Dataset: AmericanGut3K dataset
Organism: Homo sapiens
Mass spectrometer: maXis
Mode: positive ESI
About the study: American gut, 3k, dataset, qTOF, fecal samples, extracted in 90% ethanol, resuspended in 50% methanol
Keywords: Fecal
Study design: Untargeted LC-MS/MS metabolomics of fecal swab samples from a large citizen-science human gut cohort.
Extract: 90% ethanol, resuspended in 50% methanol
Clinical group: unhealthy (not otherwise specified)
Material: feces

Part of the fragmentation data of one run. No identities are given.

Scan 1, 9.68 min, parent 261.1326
261.131 <1000> 205.147 <73> 135.092 <59> 90.976 <56> 177.138 <46>
158.068 <44> 191.899 <40>

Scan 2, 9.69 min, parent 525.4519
525.450 <1000> 522.602 <302> 523.602 <126> 413.382 <93> 263.131 <91>
523.320 <88> 244.205 <82> 413.081 <77> 523.273 <77> 365.119 <74>
465.241 <74> 184.114 <69> 257.238 <69> 354.986 <69> 486.389 <66>
522.295 <63> 504.454 <60> 301.086 <58>

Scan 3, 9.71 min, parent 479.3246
479.320 <1000> 98.984 <387> 311.138 <171> 435.363 <96> 124.938 <69>
363.033 <60> 137.059 <55> 169.193 <55> 203.173 <52> 116.994 <47>
282.275 <44> 312.324 <41> 476.444 <41> 186.127 <39> 436.359 <39>
211.042 <38> 242.290 <36> 242.918 <36>

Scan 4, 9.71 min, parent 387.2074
385.250 <1000> 244.083 <603> 133.067 <552> 139.113 <500> 322.138 <397>
340.370 <379> 272.030 <345> 385.289 <345> 233.174 <328> 180.078 <310>
317.012 <310> 216.918 <276> 368.346 <276>

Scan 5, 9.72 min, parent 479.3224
479.322 <1000> 98.982 <211> 435.356 <52> 312.137 <37> 268.177 <32>
242.858 <29> 256.279 <29> 124.938 <28> 311.142 <27> 325.927 <27>
89.057 <25> 431.337 <25> 432.355 <25> 159.016 <24> 116.993 <23>
170.965 <23> 334.151 <21> 172.013 <20>

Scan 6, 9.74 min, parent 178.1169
119.049 <1000> 137.097 <375> 91.056 <297> 140.041 <258> 136.085 <242>
149.083 <211> 133.084 <172> 161.074 <125>

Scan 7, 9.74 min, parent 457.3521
123.946 <1000> 141.067 <1000> 339.090 <879> 85.103 <818> 318.320 <758>
377.206 <758> 454.534 <727> 455.293 <727> 80.947 <697> 162.993 <697>
291.118 <576> 454.500 <576> 260.837 <545> 311.183 <515> 411.448 <515>

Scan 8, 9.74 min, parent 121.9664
121.966 <1000> 122.097 <143> 122.073 <69> 121.079 <52>

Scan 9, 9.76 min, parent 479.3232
479.323 <1000> 98.984 <179> 311.135 <130> 435.366 <56> 124.937 <43>
283.160 <41> 267.174 <39> 297.110 <36> 469.568 <35> 256.294 <32>
126.946 <29> 256.264 <29> 476.413 <27> 437.373 <25> 226.116 <24>
100.988 <23> 123.941 <23> 142.952 <23>

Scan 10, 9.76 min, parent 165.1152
165.112 <1000> 124.087 <937> 125.074 <321> 123.088 <158> 110.083 <153>
147.095 <137> 136.089 <132> 82.063 <121> 150.065 <121> 146.094 <116>
107.045 <105>

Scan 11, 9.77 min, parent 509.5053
509.509 <1000> 254.248 <683> 282.279 <652> 271.280 <312> 255.254 <235>
283.280 <203> 299.307 <150> 153.128 <102> 226.216 <97> 507.491 <97>
281.293 <90> 506.353 <90> 251.296 <80> 507.348 <80> 272.282 <78>
98.983 <75> 310.307 <73> 311.308 <73>

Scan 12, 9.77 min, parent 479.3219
479.326 <1000> 98.984 <245> 435.356 <69> 361.021 <48> 311.133 <43>
257.246 <33> 312.136 <33> 445.018 <33> 124.939 <32> 465.334 <32>
142.949 <30> 242.288 <30> 476.419 <29> 115.077 <27> 148.000 <27>
207.102 <27> 349.736 <27> 303.144 <26>

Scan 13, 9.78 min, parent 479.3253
479.325 <1000> 124.938 <198> 98.985 <163> 435.361 <46> 311.121 <39>
431.346 <37> 312.136 <36> 298.331 <33> 298.005 <32> 459.452 <31>
267.158 <28> 100.988 <23> 153.003 <21> 263.931 <21> 177.062 <20>
477.192 <20> 432.360 <19> 460.371 <19>

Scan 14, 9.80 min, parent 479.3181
479.323 <1000> 98.983 <223> 80.953 <44> 311.133 <41> 306.212 <33>
435.353 <33> 82.945 <30> 341.232 <28> 476.286 <28> 124.939 <26>
238.987 <26> 254.088 <26> 132.988 <23> 236.025 <23> 421.201 <23>
477.285 <21> 90.982 <20> 458.971 <20>

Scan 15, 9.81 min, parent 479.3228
479.324 <1000> 98.984 <346> 311.135 <189> 476.424 <116> 431.363 <68>
267.170 <63> 124.936 <58> 312.142 <55> 435.355 <53> 116.993 <47>
410.255 <46> 395.160 <37> 394.355 <36> 195.009 <31> 350.997 <28>
436.371 <28> 119.047 <27> 215.141 <27>

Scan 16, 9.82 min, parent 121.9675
121.966 <1000> 122.093 <162> 122.070 <55>

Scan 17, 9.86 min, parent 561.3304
559.383 <1000> 561.329 <997> 559.514 <508> 126.068 <231> 124.087 <208>
262.256 <163> 165.090 <160> 519.270 <117> 282.273 <114> 559.239 <111>
559.125 <101> 411.728 <98> 98.982 <94> 515.317 <94> 521.275 <94>
223.141 <91> 101.073 <88> 458.278 <88>

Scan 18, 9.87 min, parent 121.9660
121.966 <1000> 82.063 <55>

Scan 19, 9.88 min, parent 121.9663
121.965 <1000> 105.072 <151> 108.942 <77>

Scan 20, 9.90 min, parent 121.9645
121.966 <1000> 77.005 <57>

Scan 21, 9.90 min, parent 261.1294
261.129 <1000> 137.071 <86> 147.080 <84> 146.061 <76> 175.063 <60>
199.130 <47> 234.126 <47>

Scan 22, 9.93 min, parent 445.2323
443.306 <1000> 443.325 <853> 443.227 <207> 400.280 <193> 175.137 <187>
442.426 <180> 353.215 <173> 399.233 <167> 341.223 <160> 132.101 <147>
254.964 <147> 400.242 <147> 402.239 <147> 81.070 <133> 194.123 <120>
205.096 <120> 442.377 <120> 443.383 <120>

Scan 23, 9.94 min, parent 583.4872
583.492 <1000> 554.531 <126> 581.278 <112> 147.094 <98> 567.271 <95>
527.305 <83> 144.951 <80> 101.070 <75> 242.292 <72> 537.523 <72>
283.265 <69> 285.268 <69> 581.484 <69> 440.957 <66> 450.998 <66>
87.044 <63> 157.123 <63> 273.092 <63>

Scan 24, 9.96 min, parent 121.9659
121.965 <1000> 95.057 <48> 108.070 <40>

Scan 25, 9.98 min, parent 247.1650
124.086 <1000> 247.163 <241> 148.090 <210> 189.124 <122> 201.103 <91>
229.109 <82> 165.112 <71> 204.121 <65> 125.092 <57> 149.089 <45>

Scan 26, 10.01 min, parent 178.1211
178.123 <1000> 119.047 <176> 118.051 <94> 135.050 <82> 162.062 <47>

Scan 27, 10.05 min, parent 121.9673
121.966 <1000> 82.065 <49>

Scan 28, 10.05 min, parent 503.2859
503.286 <1000> 457.285 <115> 501.382 <100> 501.331 <87> 104.069 <76>
233.142 <67> 501.220 <67> 336.992 <63> 305.192 <58> 131.091 <54>
358.166 <54> 500.500 <54> 254.166 <45> 418.991 <45> 302.292 <43>
311.290 <43> 486.396 <35>

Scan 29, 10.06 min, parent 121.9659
121.966 <1000> 95.076 <60> 103.954 <37>

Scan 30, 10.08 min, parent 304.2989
91.053 <1000> 302.305 <902> 259.027 <765> 258.011 <510> 134.921 <490>
212.238 <490> 191.018 <451> 147.013 <392>

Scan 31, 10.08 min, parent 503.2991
501.389 <1000> 501.342 <984> 427.218 <705> 168.077 <689> 334.979 <689>
399.227 <574> 457.281 <525> 291.162 <508> 500.281 <508> 333.103 <443>
373.805 <426> 500.222 <410> 501.484 <377> 436.978 <361> 361.003 <344>
429.211 <344> 456.333 <344> 443.325 <328>

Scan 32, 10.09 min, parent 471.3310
471.331 <1000> 123.117 <90> 469.264 <90> 227.120 <81> 429.273 <81>
339.285 <78> 468.403 <75> 211.019 <69> 469.386 <66> 368.333 <63>
423.338 <60> 468.536 <60> 255.107 <57>

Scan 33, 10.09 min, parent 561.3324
559.377 <1000> 559.517 <374> 515.310 <152> 282.273 <102> 124.095 <89>
493.366 <86> 559.806 <84> 129.105 <79> 124.084 <73> 301.259 <73>
504.565 <73> 558.455 <71> 330.847 <68> 158.968 <63> 87.042 <58>
458.269 <52> 558.976 <52> 559.466 <52>

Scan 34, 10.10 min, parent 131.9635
121.967 <1000> 131.962 <276> 86.098 <189> 115.072 <63> 86.074 <45>

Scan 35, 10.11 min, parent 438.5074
438.504 <1000> 98.984 <389> 257.137 <57> 362.913 <48> 227.200 <44>
116.997 <41> 203.126 <39> 100.991 <38> 191.009 <37> 87.040 <35>
416.780 <32> 268.165 <31> 394.307 <29> 436.364 <29> 240.006 <28>
408.274 <28> 226.925 <25>

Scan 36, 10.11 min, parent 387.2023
387.199 <1000> 385.255 <220> 341.191 <145> 385.297 <143> 371.235 <75>
299.323 <61> 80.947 <59> 89.060 <56> 201.104 <56> 164.926 <54>
317.086 <49> 281.247 <47> 342.185 <44>

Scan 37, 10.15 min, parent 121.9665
121.966 <1000> 122.096 <157> 122.069 <91> 121.079 <61> 122.015 <44>

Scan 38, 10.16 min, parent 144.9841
121.966 <1000> 144.982 <365> 131.961 <172>

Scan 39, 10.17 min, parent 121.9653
121.967 <1000> 95.058 <43> 96.596 <31>

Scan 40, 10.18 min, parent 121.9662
121.967 <1000> 82.064 <59>

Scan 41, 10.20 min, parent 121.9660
121.967 <1000> 103.953 <37>

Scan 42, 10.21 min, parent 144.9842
121.966 <1000> 144.982 <257> 131.961 <165>

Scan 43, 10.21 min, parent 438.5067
438.504 <1000> 98.985 <220> 270.321 <79> 354.995 <57> 227.212 <55>
117.000 <52> 205.108 <52> 116.981 <47> 145.087 <47> 152.007 <47>
268.177 <47> 319.196 <46> 436.390 <46> 232.887 <44> 395.250 <43>
379.148 <41> 270.000 <39> 274.203 <39>

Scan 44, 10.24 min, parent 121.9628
121.966 <1000> 105.048 <50>

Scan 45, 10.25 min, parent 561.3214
561.327 <1000> 559.381 <988> 559.519 <299> 282.282 <163> 126.066 <122>
558.458 <108> 515.319 <99> 196.124 <78> 445.210 <76> 327.144 <67>
516.321 <57> 303.229 <55> 355.209 <55> 513.453 <53> 253.245 <51>
456.351 <51> 249.788 <48> 405.129 <48>

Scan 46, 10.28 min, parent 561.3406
559.380 <1000> 559.514 <474> 495.336 <133> 435.066 <118> 282.280 <110>
135.000 <101> 557.429 <87> 558.445 <87> 452.993 <84> 457.282 <84>
140.044 <81> 523.267 <78> 90.980 <72> 310.310 <72> 495.384 <72>
125.072 <66> 495.012 <66> 515.330 <66>

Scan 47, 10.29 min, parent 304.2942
151.009 <1000> 213.244 <650> 91.055 <567> 82.927 <550> 170.026 <500>
168.038 <434> 191.014 <383> 171.982 <350> 212.241 <333> 236.982 <317>
88.076 <300> 155.140 <284>

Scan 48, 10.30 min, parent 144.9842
121.966 <1000> 144.982 <298> 131.961 <193>

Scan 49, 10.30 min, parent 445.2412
445.244 <1000> 443.331 <439> 443.301 <270> 399.238 <207> 443.065 <82>
174.126 <80> 371.378 <56> 443.200 <53> 152.967 <51> 272.923 <51>
162.997 <49> 181.161 <47> 379.171 <47> 341.179 <40> 311.230 <36>
379.802 <36>

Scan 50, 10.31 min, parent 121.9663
121.966 <1000> 108.071 <52>

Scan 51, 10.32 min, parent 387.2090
385.293 <1000> 341.197 <518> 385.256 <316> 101.075 <298> 283.152 <228>
385.046 <219> 368.389 <202> 133.104 <193> 316.159 <184> 243.123 <176>
177.016 <167> 87.042 <149> 278.883 <149>

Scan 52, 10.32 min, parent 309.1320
309.132 <1000> 158.964 <81> 175.038 <74> 243.119 <66> 90.976 <64>
251.036 <61> 264.160 <56> 268.296 <53> 241.013 <51> 269.307 <51>
206.150 <46> 111.112 <41>

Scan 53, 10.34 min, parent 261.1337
261.130 <1000> 175.064 <89> 259.156 <72> 191.021 <69> 91.981 <67>
171.100 <56> 97.078 <54> 90.976 <41>

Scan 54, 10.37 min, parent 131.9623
121.966 <1000> 86.097 <289> 131.961 <109> 86.015 <46> 85.040 <44>

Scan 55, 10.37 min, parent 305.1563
305.158 <1000> 91.054 <267> 190.024 <167> 170.031 <141> 168.042 <105>
170.962 <62> 205.178 <62> 244.981 <62> 122.064 <59> 161.027 <59>
260.116 <46>

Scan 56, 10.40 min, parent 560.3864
560.391 <1000> 557.408 <359> 298.967 <303> 516.311 <303> 124.087 <261>
509.429 <204> 465.060 <190> 478.989 <176> 505.335 <176> 557.349 <176>
224.044 <162> 409.292 <162> 457.297 <155> 515.297 <155> 285.136 <148>
226.950 <141> 359.227 <141> 189.114 <127>

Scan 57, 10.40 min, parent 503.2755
503.283 <1000> 501.338 <176> 457.280 <131> 501.258 <104> 365.107 <97>
483.351 <87> 485.162 <59> 500.372 <59> 292.267 <57> 353.229 <57>
249.155 <54> 438.213 <54> 500.261 <54> 501.388 <54> 458.282 <52>
501.062 <52> 475.461 <49> 411.262 <45>

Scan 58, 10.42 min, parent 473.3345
471.330 <1000> 473.336 <443> 413.265 <115> 471.397 <111> 302.964 <89>
425.420 <79> 405.224 <75> 243.122 <66> 420.962 <52>

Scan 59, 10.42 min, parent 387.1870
385.263 <1000> 243.126 <486> 171.041 <431> 80.949 <403> 131.065 <389>
341.194 <375> 371.232 <361> 272.126 <347> 291.132 <333> 218.919 <319>
341.137 <292> 104.007 <278>

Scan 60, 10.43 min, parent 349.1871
347.165 <1000> 277.028 <344> 268.991 <262>
